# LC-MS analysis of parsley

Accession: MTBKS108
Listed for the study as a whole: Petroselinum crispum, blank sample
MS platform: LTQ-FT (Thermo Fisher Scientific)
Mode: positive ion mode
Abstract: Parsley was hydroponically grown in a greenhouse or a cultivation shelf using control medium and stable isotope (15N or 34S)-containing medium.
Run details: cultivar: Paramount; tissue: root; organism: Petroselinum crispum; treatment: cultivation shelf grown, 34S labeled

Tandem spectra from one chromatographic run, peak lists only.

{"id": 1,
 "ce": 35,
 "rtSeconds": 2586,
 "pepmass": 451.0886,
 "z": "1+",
 "mz": [203.0460, 231.9153, 274.2609, 289.3032, 312.8653, 347.3510, 348.1466, 351.0305, 369.2010, 379.7090, 387.0764, 405.4690, 407.3069, 414.7998, 432.1319, 433.2914, 441.5414, 442.4973],
 "intensity": [245, 167, 181, 322, 177, 148, 147, 190, 191, 244, 276, 344, 641, 223, 222, 1000, 210, 310]}

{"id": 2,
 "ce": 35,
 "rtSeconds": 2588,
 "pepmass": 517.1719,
 "mz": [231.0974, 281.0651, 309.0903, 311.1666, 337.1713, 355.0836, 443.9347, 453.4201, 454.0365, 458.5433, 469.1181, 471.2726, 473.3144, 481.2274, 489.1791, 498.3263, 499.2968, 508.0640],
 "intensity": [1000, 87, 150, 886, 363, 322, 133, 171, 107, 87, 120, 125, 247, 100, 157, 153, 925, 581]}

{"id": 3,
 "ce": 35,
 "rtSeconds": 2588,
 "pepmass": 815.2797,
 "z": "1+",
 "mz": [271.2760, 323.0946, 391.3984, 520.1706, 531.2217, 566.3427, 587.2629, 603.5406, 623.1473, 652.3253, 653.0616, 694.2855, 701.7684, 741.4089, 748.9095, 770.3643, 796.1396, 797.3964],
 "intensity": [336, 501, 362, 308, 251, 487, 252, 195, 640, 763, 817, 238, 375, 267, 198, 196, 544, 1000]}

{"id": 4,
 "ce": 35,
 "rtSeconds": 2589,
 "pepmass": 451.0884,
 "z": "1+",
 "mz": [253.2382, 257.1058, 274.2660, 288.0866, 305.3431, 352.3795, 361.2214, 371.4207, 387.6605, 389.4351, 405.3401, 415.2166, 421.1568, 432.4350, 433.3639, 436.2114, 438.3576, 441.9722],
 "intensity": [100, 91, 91, 92, 136, 91, 127, 135, 162, 100, 109, 613, 91, 513, 1000, 91, 181, 136]}

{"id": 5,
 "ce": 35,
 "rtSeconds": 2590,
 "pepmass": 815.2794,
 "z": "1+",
 "mz": [271.1038, 271.7712, 295.2758, 313.0931, 323.3942, 341.3908, 401.3508, 430.8530, 455.1881, 568.8270, 587.1227, 623.1936, 652.0832, 653.4057, 754.3405, 795.6986, 796.7847, 805.5892],
 "intensity": [591, 286, 351, 502, 296, 296, 873, 542, 264, 558, 306, 796, 886, 471, 329, 1000, 805, 285]}

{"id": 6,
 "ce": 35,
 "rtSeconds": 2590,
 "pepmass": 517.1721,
 "mz": [200.9091, 231.0710, 309.3087, 310.3270, 311.1888, 330.3741, 337.0333, 347.2318, 355.2010, 443.6533, 444.3722, 452.3011, 453.2745, 473.2460, 498.9984, 499.8733, 508.1309, 508.8508],
 "intensity": [139, 281, 158, 95, 187, 79, 270, 102, 186, 216, 503, 759, 1000, 150, 683, 141, 244, 155]}

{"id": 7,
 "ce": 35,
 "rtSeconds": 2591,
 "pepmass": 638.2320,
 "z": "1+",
 "mz": [211.0784, 213.1328, 230.9958, 249.0710, 301.1628, 319.1863, 393.0814, 405.0471, 410.2642, 411.0281, 423.0229, 441.0212, 458.1330, 459.1178, 476.2449, 576.4382, 619.3870, 620.1854],
 "intensity": [1000, 25, 35, 73, 52, 385, 96, 152, 34, 93, 126, 352, 113, 310, 76, 26, 37, 68]}

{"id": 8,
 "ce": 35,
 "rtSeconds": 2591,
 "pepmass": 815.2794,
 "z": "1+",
 "mz": [293.1271, 295.0986, 298.3311, 312.1036, 401.1921, 419.2018, 484.4430, 587.0269, 605.2556, 623.3983, 639.3636, 653.2596, 654.5402, 749.5859, 797.4464, 798.1913, 800.2573, 801.5601],
 "intensity": [187, 152, 304, 188, 215, 135, 117, 224, 118, 1000, 143, 233, 207, 242, 480, 304, 295, 449]}

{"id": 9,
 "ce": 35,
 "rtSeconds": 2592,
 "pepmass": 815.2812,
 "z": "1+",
 "mz": [271.1371, 272.0873, 279.0541, 313.1165, 323.2202, 325.2319, 401.2011, 433.9893, 520.2320, 623.1941, 650.4933, 652.5607, 653.2321, 754.9050, 782.8229, 795.8691, 796.6140, 797.3915],
 "intensity": [562, 257, 196, 318, 602, 179, 313, 168, 246, 1000, 162, 170, 570, 168, 156, 224, 378, 341]}

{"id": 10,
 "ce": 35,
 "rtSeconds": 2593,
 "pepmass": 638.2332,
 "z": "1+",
 "mz": [211.0643, 230.8516, 249.0760, 301.2735, 319.0962, 375.1084, 393.2008, 405.0612, 410.3554, 411.0933, 423.1371, 440.9626, 458.3038, 459.1431, 476.1829, 619.4471, 620.3802, 628.9176],
 "intensity": [1000, 33, 39, 60, 318, 32, 52, 151, 30, 40, 153, 371, 72, 352, 55, 26, 53, 26]}

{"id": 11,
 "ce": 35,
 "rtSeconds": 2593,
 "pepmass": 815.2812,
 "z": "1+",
 "mz": [246.7585, 272.0871, 283.2267, 310.9549, 313.3465, 323.1811, 325.3195, 390.2313, 551.3881, 562.1810, 623.1491, 624.5681, 648.0858, 653.1823, 701.6282, 780.7403, 797.6633, 798.4615],
 "intensity": [176, 252, 200, 175, 183, 512, 425, 157, 218, 174, 1000, 270, 157, 400, 191, 218, 541, 412]}

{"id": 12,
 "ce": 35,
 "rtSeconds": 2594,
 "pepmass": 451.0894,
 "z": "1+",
 "mz": [221.1560, 236.9342, 243.3078, 245.0613, 272.0327, 289.1211, 362.2336, 370.2392, 371.1628, 389.2087, 391.3946, 405.0697, 406.7666, 407.4029, 415.2961, 422.8956, 432.2919, 433.3173],
 "intensity": [136, 84, 194, 71, 78, 168, 71, 138, 71, 84, 71, 84, 253, 224, 227, 93, 226, 1000]}

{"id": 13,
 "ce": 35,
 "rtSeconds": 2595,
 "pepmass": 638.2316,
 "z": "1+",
 "mz": [211.0809, 223.1613, 231.0091, 249.0738, 301.1949, 319.0693, 375.1095, 393.0376, 405.1700, 410.8626, 422.4333, 423.0547, 440.5273, 441.1668, 458.5251, 459.1344, 476.1796, 620.3144],
 "intensity": [1000, 37, 37, 51, 44, 393, 46, 113, 161, 93, 36, 149, 103, 276, 169, 282, 70, 38]}

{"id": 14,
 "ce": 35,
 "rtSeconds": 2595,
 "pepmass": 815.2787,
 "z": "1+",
 "mz": [271.0911, 294.9132, 313.2017, 323.2839, 325.2826, 335.0345, 359.3342, 401.2446, 419.4249, 500.5233, 605.0093, 623.1930, 653.1199, 683.1620, 733.0890, 755.3687, 797.2028, 798.3105],
 "intensity": [403, 201, 634, 700, 577, 251, 186, 210, 136, 168, 236, 982, 1000, 201, 187, 143, 393, 193]}

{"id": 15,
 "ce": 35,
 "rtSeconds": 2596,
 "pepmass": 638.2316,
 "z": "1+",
 "mz": [211.0529, 212.0779, 286.0733, 301.1672, 319.1074, 320.1742, 394.0764, 405.3576, 423.1497, 423.8832, 440.9688, 442.0373, 459.1285, 460.1176, 463.1720, 592.1186, 620.5594, 621.4798],
 "intensity": [562, 226, 40, 1000, 213, 174, 42, 57, 35, 46, 118, 208, 216, 203, 60, 41, 47, 56]}

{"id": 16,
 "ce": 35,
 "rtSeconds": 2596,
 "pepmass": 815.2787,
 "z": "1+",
 "mz": [324.1754, 325.1621, 382.2178, 401.4557, 435.0373, 453.2522, 568.0523, 625.4188, 633.6678, 664.3726, 684.2564, 685.3580, 760.0051, 781.4234, 798.4170, 800.1769, 801.6849, 806.1984],
 "intensity": [496, 369, 298, 298, 299, 299, 396, 597, 661, 364, 957, 398, 1000, 567, 543, 701, 999, 893]}

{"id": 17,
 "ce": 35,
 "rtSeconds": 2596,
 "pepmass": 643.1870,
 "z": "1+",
 "mz": [395.1849, 437.1807, 481.2665, 557.2961, 599.3113],
 "intensity": [407, 99, 338, 47, 1000]}

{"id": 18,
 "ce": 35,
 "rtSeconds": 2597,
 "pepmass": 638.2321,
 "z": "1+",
 "mz": [211.0276, 212.0204, 248.9075, 285.9214, 301.2030, 319.0844, 320.0760, 406.2144, 423.1830, 424.2041, 440.8073, 442.0564, 458.9709, 460.0050, 463.0701, 477.0934, 620.6754, 621.3305],
 "intensity": [544, 265, 47, 69, 1000, 202, 287, 74, 106, 132, 131, 280, 199, 299, 67, 96, 61, 52]}

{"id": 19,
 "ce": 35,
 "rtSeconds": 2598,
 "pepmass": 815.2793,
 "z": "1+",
 "mz": [312.9052, 338.0247, 378.2175, 478.3268, 518.7813, 541.2259, 588.3012, 597.3937, 611.5731, 625.1384, 626.7104, 653.3196, 655.0510, 709.6487, 748.9374, 781.1422, 799.9781, 805.2973],
 "intensity": [182, 165, 148, 215, 429, 182, 246, 182, 230, 182, 149, 158, 1000, 428, 165, 345, 231, 246]}

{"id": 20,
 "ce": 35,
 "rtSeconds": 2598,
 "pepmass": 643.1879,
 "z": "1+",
 "mz": [395.2961, 437.2282, 481.2311, 557.3609, 599.2977],
 "intensity": [410, 102, 301, 47, 1000]}

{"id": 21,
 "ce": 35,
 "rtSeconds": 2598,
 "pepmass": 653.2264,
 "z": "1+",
 "mz": [211.1110, 271.1909, 273.0580, 295.1855, 311.2521, 313.0925, 323.2461, 325.2304, 401.3989, 490.2429, 587.3176, 609.9636, 623.1455, 623.8431, 625.3762, 634.3154, 635.2949, 636.3074],
 "intensity": [126, 79, 85, 89, 179, 134, 287, 497, 63, 81, 132, 70, 218, 64, 91, 365, 1000, 243]}

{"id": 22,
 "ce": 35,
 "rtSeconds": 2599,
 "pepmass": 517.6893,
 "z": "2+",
 "mz": [181.0643, 230.9901, 311.1448, 337.1352, 355.0624, 371.0973, 388.4346, 389.2514, 443.1083, 444.1828, 444.8012, 453.1319, 453.8013, 480.2871, 499.2986, 500.3954, 508.6595, 725.3654],
 "intensity": [32, 179, 140, 102, 96, 76, 87, 226, 63, 226, 34, 1000, 79, 38, 84, 53, 255, 46]}

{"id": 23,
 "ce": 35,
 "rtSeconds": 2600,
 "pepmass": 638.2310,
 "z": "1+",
 "mz": [210.9856, 212.0576, 223.2448, 231.0996, 301.2032, 319.2573, 320.2307, 394.0485, 406.1918, 423.8486, 441.3358, 442.1752, 458.7402, 460.0054, 477.1617, 492.4594, 509.4316, 621.1439],
 "intensity": [1000, 499, 44, 52, 875, 228, 312, 45, 132, 45, 203, 240, 146, 383, 60, 50, 40, 126]}

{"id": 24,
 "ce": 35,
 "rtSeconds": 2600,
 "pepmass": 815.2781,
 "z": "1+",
 "mz": [262.0960, 313.0605, 314.3105, 501.0335, 624.2605, 625.1175, 630.3718, 640.5329, 655.2538, 683.1837, 688.3588, 720.7464, 762.2933, 778.6580, 781.0980, 787.5751, 798.6567, 799.3707],
 "intensity": [424, 335, 313, 512, 513, 779, 335, 957, 579, 380, 801, 583, 402, 319, 1000, 514, 780, 446]}

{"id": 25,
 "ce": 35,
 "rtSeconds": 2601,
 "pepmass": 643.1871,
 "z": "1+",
 "mz": [395.2668, 437.2027, 481.2570, 557.2812, 599.2621],
 "intensity": [399, 88, 314, 49, 1000]}

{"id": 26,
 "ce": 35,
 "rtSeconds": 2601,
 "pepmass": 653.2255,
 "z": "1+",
 "mz": [211.0652, 293.0442, 313.1688, 323.3721, 325.2156, 341.1394, 449.2149, 467.1778, 490.1618, 521.1537, 570.9885, 581.0610, 609.3884, 617.3041, 623.0452, 634.6186, 635.4137, 643.9319],
 "intensity": [125, 78, 163, 250, 1000, 115, 113, 70, 70, 148, 73, 68, 68, 203, 128, 303, 947, 130]}

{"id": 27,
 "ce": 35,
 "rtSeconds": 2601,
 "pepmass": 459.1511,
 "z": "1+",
 "mz": [183.0124, 209.1623, 210.9144, 223.0958, 245.0977, 271.1362, 287.1820, 291.1136, 301.2224, 303.0943, 312.2891, 319.1346, 330.3460, 412.9252, 423.2152, 426.9957, 441.0401, 442.1562],
 "intensity": [429, 106, 108, 461, 72, 74, 276, 152, 448, 92, 94, 335, 90, 86, 372, 69, 1000, 89]}

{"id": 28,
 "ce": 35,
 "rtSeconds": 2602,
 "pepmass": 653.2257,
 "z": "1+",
 "mz": [211.0528, 270.9667, 273.0788, 293.1927, 313.0639, 323.1707, 325.1906, 341.0624, 490.3818, 491.2969, 520.8772, 581.1596, 599.2894, 616.9196, 623.2537, 634.6746, 635.3680, 636.2396],
 "intensity": [276, 113, 159, 93, 381, 347, 670, 184, 85, 147, 80, 85, 76, 134, 167, 472, 1000, 169]}

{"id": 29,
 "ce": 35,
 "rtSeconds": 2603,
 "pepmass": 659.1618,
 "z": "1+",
 "mz": [411.2366, 497.2370, 573.3429, 615.2132],
 "intensity": [90, 211, 41, 1000]}

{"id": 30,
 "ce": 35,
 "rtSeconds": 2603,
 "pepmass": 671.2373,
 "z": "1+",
 "mz": [311.1882, 314.2712, 332.3261, 341.1831, 449.8969, 456.0219, 494.3260, 495.2935, 523.2732, 581.6673, 597.3398, 626.7604, 634.2625, 635.1666, 652.4449, 653.3605, 658.8012, 661.3194],
 "intensity": [110, 55, 242, 62, 68, 58, 1000, 501, 71, 91, 60, 129, 150, 125, 652, 307, 65, 58]}

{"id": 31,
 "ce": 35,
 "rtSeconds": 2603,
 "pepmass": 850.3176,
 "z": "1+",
 "mz": [293.2580, 297.2614, 349.2061, 381.2345, 465.1509, 486.2938, 540.8879, 565.7064, 587.3176, 610.9951, 760.6407, 761.5304, 789.2820, 796.4501, 815.2123, 831.2375, 832.3337, 833.4348],
 "intensity": [136, 163, 174, 231, 201, 201, 188, 147, 414, 148, 255, 134, 148, 134, 494, 535, 1000, 161]}

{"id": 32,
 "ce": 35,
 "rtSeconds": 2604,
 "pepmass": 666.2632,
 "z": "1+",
 "mz": [211.0768, 249.1177, 301.2759, 319.1840, 339.0249, 357.1036, 393.0031, 405.0132, 423.2772, 459.1177, 488.1107, 494.1291, 504.0975, 519.2923, 527.2703, 647.1330, 648.2422, 657.1263],
 "intensity": [1000, 102, 130, 367, 81, 148, 99, 87, 73, 69, 95, 112, 350, 67, 94, 105, 199, 66]}

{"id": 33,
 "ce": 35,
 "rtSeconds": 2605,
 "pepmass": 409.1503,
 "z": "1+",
 "mz": [229.0520, 247.0310, 390.4168, 391.2764],
 "intensity": [1000, 542, 24, 44]}

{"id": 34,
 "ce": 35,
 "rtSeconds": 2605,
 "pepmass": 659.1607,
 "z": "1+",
 "mz": [411.1158, 453.2626, 497.2089, 573.2691, 615.2791, 640.2903, 641.2558],
 "intensity": [73, 21, 235, 34, 1000, 26, 33]}

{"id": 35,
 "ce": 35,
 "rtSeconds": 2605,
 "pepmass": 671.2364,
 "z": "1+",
 "mz": [313.0363, 332.2686, 397.3188, 398.3560, 472.3361, 490.2209, 494.3529, 495.2044, 507.4471, 509.2699, 541.5443, 609.1790, 617.8069, 621.6415, 634.3043, 640.9910, 652.3609, 653.4815],
 "intensity": [124, 668, 119, 164, 141, 158, 1000, 842, 146, 135, 166, 119, 119, 130, 119, 225, 933, 607]}

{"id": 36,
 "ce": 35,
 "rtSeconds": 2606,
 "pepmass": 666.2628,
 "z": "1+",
 "mz": [211.0778, 249.1801, 303.2114, 319.2015, 357.1085, 370.1489, 418.0880, 422.9707, 459.2239, 494.2191, 503.5425, 504.2363, 527.3616, 602.3674, 636.2463, 644.0765, 648.4498, 649.8261],
 "intensity": [1000, 67, 94, 305, 176, 75, 75, 107, 62, 286, 88, 295, 129, 65, 80, 75, 110, 76]}

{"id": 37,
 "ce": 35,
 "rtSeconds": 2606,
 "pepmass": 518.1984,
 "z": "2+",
 "mz": [181.0235, 204.9928, 209.0506, 245.0047, 286.1827, 310.1531, 371.2549, 389.2506, 425.2147, 435.3563, 443.1965, 444.3419, 453.3590, 480.3415, 500.0725, 501.3460, 508.9215, 725.4201],
 "intensity": [58, 49, 72, 22, 32, 28, 245, 909, 44, 27, 231, 276, 1000, 36, 150, 35, 321, 23]}

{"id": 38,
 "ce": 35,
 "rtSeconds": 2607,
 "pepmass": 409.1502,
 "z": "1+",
 "mz": [229.0508, 247.0137, 390.8626],
 "intensity": [1000, 522, 39]}

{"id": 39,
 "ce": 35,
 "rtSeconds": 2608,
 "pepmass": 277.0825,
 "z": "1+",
 "mz": [129.9830, 160.0905, 187.0810, 188.0290, 205.0749, 215.0369, 216.0660, 231.0879, 233.1159, 235.2058, 249.1321, 259.0290],
 "intensity": [785, 40, 443, 518, 208, 348, 42, 116, 347, 28, 36, 1000]}

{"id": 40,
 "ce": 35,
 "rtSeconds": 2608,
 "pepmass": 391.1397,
 "mz": [148.9631, 187.0068, 229.0946, 230.1517, 313.1500, 325.2195, 355.3209, 372.4577, 373.3080],
 "intensity": [23, 26, 1000, 39, 30, 40, 34, 41, 190]}

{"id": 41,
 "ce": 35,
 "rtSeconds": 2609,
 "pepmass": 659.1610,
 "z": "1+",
 "mz": [411.1941, 453.1634, 497.1710, 573.3434, 615.1919, 641.0734],
 "intensity": [65, 33, 182, 53, 1000, 44]}

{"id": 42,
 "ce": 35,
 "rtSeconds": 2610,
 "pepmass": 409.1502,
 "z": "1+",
 "mz": [229.0696, 247.0777, 390.9607],
 "intensity": [1000, 535, 29]}

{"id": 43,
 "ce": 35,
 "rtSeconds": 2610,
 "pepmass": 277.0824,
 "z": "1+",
 "mz": [129.9656, 160.0667, 187.0267, 188.0425, 205.0339, 215.0369, 216.1130, 231.0083, 233.0316, 249.1398, 259.0764],
 "intensity": [766, 38, 424, 488, 203, 342, 34, 104, 329, 37, 1000]}

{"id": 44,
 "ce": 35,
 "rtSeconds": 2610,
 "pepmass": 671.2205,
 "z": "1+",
 "mz": [310.3529, 313.1899, 341.2443, 359.3531, 491.2939, 494.5200, 495.4012, 507.4382, 534.3016, 555.2644, 623.1234, 624.6049, 625.2295, 627.4582, 648.9202, 652.3926, 653.2839, 662.5068],
 "intensity": [122, 93, 89, 85, 133, 1000, 200, 125, 116, 125, 93, 145, 80, 137, 73, 594, 585, 73]}

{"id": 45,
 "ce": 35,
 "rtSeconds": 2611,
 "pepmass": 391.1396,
 "mz": [187.0728, 229.0304, 230.1433, 313.1848, 325.2489, 355.1724, 373.2922],
 "intensity": [25, 1000, 41, 20, 37, 23, 183]}

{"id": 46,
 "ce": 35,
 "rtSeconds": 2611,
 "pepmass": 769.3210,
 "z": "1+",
 "mz": [249.0742, 271.0978, 325.0019, 327.2583, 519.1375, 520.1062, 521.2221, 561.4573, 589.3006, 607.3199, 645.3939, 683.1833, 703.3401, 720.7790, 721.4443, 732.6831, 733.4647, 751.1982],
 "intensity": [261, 64, 29, 26, 57, 46, 45, 53, 154, 160, 27, 39, 38, 67, 75, 25, 31, 1000]}

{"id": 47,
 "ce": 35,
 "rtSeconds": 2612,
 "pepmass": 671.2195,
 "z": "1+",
 "mz": [239.9993, 311.1886, 313.2633, 340.9853, 343.0172, 351.1708, 451.8445, 486.4266, 494.3373, 495.4019, 513.2587, 555.3240, 568.0682, 625.1649, 634.1554, 643.9048, 652.3563, 653.3807],
 "intensity": [64, 126, 104, 219, 78, 55, 110, 93, 1000, 405, 81, 241, 82, 263, 129, 149, 676, 365]}

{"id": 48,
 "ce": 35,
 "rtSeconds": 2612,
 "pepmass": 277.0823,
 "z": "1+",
 "mz": [129.9810, 160.0608, 187.0757, 188.0358, 205.0567, 215.1071, 216.1537, 231.0820, 233.0461, 235.2097, 249.1337, 259.0553],
 "intensity": [799, 37, 419, 518, 211, 379, 41, 109, 345, 21, 31, 1000]}

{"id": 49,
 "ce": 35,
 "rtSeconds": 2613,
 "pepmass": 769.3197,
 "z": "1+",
 "mz": [249.1925, 409.2167, 493.1984, 519.2142, 520.2824, 559.4291, 589.3719, 606.3441, 607.3227, 721.0403, 724.3192, 725.4487, 732.8666, 733.5454, 738.1207, 745.4670, 749.7879, 751.3218],
 "intensity": [191, 33, 27, 80, 239, 27, 237, 40, 229, 125, 68, 26, 29, 57, 31, 32, 24, 1000]}

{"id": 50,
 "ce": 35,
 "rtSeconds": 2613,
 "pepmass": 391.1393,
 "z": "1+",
 "mz": [149.0099, 187.0935, 229.0734, 230.1346, 313.2227, 325.2427, 373.1700],
 "intensity": [20, 29, 1000, 39, 31, 28, 192]}

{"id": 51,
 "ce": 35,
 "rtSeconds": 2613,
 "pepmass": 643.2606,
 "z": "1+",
 "mz": [395.2713, 437.2761, 481.2070, 557.4330, 569.9149, 578.7342, 599.3747, 625.5200],
 "intensity": [384, 79, 310, 54, 25, 28, 1000, 39]}

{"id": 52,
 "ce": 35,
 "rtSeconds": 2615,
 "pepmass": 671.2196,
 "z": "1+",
 "mz": [247.3011, 277.2883, 313.0544, 332.3887, 494.4509, 495.4373, 499.1579, 533.7742, 583.4913, 589.4269, 624.8981, 633.7137, 635.1778, 638.7471, 640.8588, 652.3740, 653.3068, 661.9310],
 "intensity": [102, 62, 60, 204, 1000, 235, 67, 60, 74, 51, 132, 98, 143, 81, 74, 224, 79, 71]}

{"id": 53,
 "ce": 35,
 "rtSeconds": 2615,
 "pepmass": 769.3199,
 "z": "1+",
 "mz": [249.2169, 409.2396, 411.2770, 520.2665, 521.3970, 538.2813, 559.3398, 571.0710, 589.3828, 607.3932, 682.1297, 702.8840, 721.2641, 733.3956, 738.6060, 739.3349, 750.8746, 751.4781],
 "intensity": [208, 64, 91, 139, 52, 27, 39, 28, 263, 253, 43, 22, 183, 105, 132, 23, 271, 1000]}

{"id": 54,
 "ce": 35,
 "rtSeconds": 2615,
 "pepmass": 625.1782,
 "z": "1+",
 "mz": [285.9852, 295.1227, 301.1019, 313.0862, 457.3065, 463.1078, 606.1987, 607.3262],
 "intensity": [64, 76, 1000, 226, 34, 248, 39, 161]}

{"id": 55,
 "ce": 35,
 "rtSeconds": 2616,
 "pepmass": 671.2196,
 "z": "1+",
 "mz": [277.1753, 332.2465, 377.9341, 440.5122, 459.1397, 491.2447, 494.2970, 495.3765, 496.4547, 543.4281, 547.9043, 555.3618, 607.8627, 626.3644, 628.2359, 639.3038, 651.5014, 654.5146],
 "intensity": [217, 168, 177, 159, 260, 189, 217, 1000, 258, 183, 218, 184, 817, 292, 200, 260, 159, 417]}

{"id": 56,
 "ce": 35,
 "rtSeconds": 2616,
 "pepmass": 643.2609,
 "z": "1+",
 "mz": [395.2186, 437.1974, 481.3305, 569.7890, 599.3557, 624.8260],
 "intensity": [292, 84, 265, 48, 1000, 60]}

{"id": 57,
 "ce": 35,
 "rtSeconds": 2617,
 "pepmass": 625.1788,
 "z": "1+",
 "mz": [286.1545, 295.1393, 301.1738, 313.1140, 457.2910, 463.2488, 487.2863, 589.2679, 606.4921, 607.3104],
 "intensity": [39, 129, 1000, 195, 34, 215, 26, 22, 24, 173]}

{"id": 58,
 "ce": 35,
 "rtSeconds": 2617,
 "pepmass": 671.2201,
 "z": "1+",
 "mz": [196.0459, 306.2649, 315.1328, 332.3982, 333.1740, 429.3541, 495.4296, 496.0548, 510.9923, 535.2895, 599.5283, 607.6568, 612.4350, 613.4601, 627.1965, 628.3156, 644.2620, 653.7618],
 "intensity": [94, 88, 94, 100, 129, 65, 1000, 75, 121, 111, 100, 101, 182, 265, 146, 187, 70, 274]}

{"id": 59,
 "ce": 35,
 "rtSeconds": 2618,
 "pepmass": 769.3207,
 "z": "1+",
 "mz": [249.1832, 409.4036, 411.2233, 589.3312, 590.3239, 607.3787, 608.4301, 631.9351, 637.9056, 647.3935, 721.3021, 722.2986, 725.0612, 733.2048, 734.2499, 738.4714, 751.2178, 752.3212],
 "intensity": [336, 43, 98, 96, 57, 248, 106, 26, 37, 33, 97, 26, 26, 53, 37, 33, 1000, 335]}

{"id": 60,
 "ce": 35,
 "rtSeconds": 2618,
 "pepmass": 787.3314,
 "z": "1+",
 "mz": [249.1415, 411.2324, 453.9297, 475.2781, 511.3768, 589.3506, 738.7575, 739.5189, 750.6513, 751.2958, 756.4672, 768.5579, 769.2330],
 "intensity": [477, 136, 25, 28, 28, 27, 41, 28, 31, 206, 37, 49, 1000]}
